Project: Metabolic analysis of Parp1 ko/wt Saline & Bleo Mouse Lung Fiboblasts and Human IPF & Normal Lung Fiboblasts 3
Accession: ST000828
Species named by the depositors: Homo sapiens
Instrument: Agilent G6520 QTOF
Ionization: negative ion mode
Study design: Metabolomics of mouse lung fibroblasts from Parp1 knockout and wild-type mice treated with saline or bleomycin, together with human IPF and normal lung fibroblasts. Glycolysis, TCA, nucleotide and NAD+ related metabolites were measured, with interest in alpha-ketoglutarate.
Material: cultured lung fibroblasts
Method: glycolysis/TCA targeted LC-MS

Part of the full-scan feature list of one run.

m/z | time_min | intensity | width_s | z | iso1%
725.519 | 31.60 | 7.2e2 | 4 | - | -
709.942 | 31.60 | 6.7e2 | 75 | - | -
265.143 | 31.60 | 6.1e2 | 9 | - | -
968.993 | 31.60 | 6.0e2 | 30 | - | -
1010.020 | 31.60 | 5.8e2 | 53 | - | -
330.916 | 31.60 | 5.8e2 | 25 | - | -
345.008 | 31.60 | 5.6e2 | 9 | - | -
181.007 | 31.60 | 5.5e2 | 11 | - | -
339.027 | 31.60 | 4.9e2 | 11 | - | -
297.152 | 31.60 | 4.8e2 | 37 | - | -
258.918 | 31.62 | 9.8e2 | 23 | - | -
151.052 | 31.62 | 9.6e2 | 91 | - | -
387.015 | 31.62 | 7.7e2 | 15 | - | -
250.978 | 31.62 | 5.6e2 | 12 | - | -
150.935 | 31.64 | 7.8e2 | 16 | - | -
481.961 | 31.64 | 6.5e2 | 19 | - | -
293.177 | 31.64 | 5.7e2 | 6 | - | -
132.994 | 31.64 | 5.0e2 | 5 | - | -
158.084 | 31.65 | 6.6e2 | 24 | - | -
116.074 | 31.65 | 5.9e2 | 13 | - | -
388.133 | 31.65 | 5.2e2 | 30 | - | -
347.086 | 31.67 | 6.1e2 | 19 | - | -
960.987 | 31.67 | 5.1e2 | 5 | - | -
858.978 | 31.69 | 6.7e2 | 17 | - | -
286.098 | 31.69 | 5.8e2 | 22 | - | -
199.170 | 31.70 | 8.5e2 | 63 | - | -
305.020 | 31.70 | 7.5e2 | 9 | - | -
225.077 | 31.70 | 7.3e2 | 6 | - | -
271.083 | 31.70 | 6.3e2 | 8 | - | -
250.037 | 31.74 | 9.6e2 | 11 | - | -
185.153 | 31.74 | 5.6e2 | 17 | - | -
984.992 | 31.74 | 5.3e2 | 22 | - | -
316.062 | 31.75 | 7.4e2 | 15 | - | -
211.062 | 31.75 | 5.2e2 | 11 | - | -
271.153 | 31.75 | 4.8e2 | 7 | - | -
603.957 | 31.77 | 1.1e3 | 70 | - | -
757.982 | 31.77 | 8.0e2 | 16 | - | -
209.069 | 31.77 | 7.3e2 | 17 | - | -
994.024 | 31.77 | 7.0e2 | 62 | - | -
469.940 | 31.77 | 6.3e2 | 33 | - | -
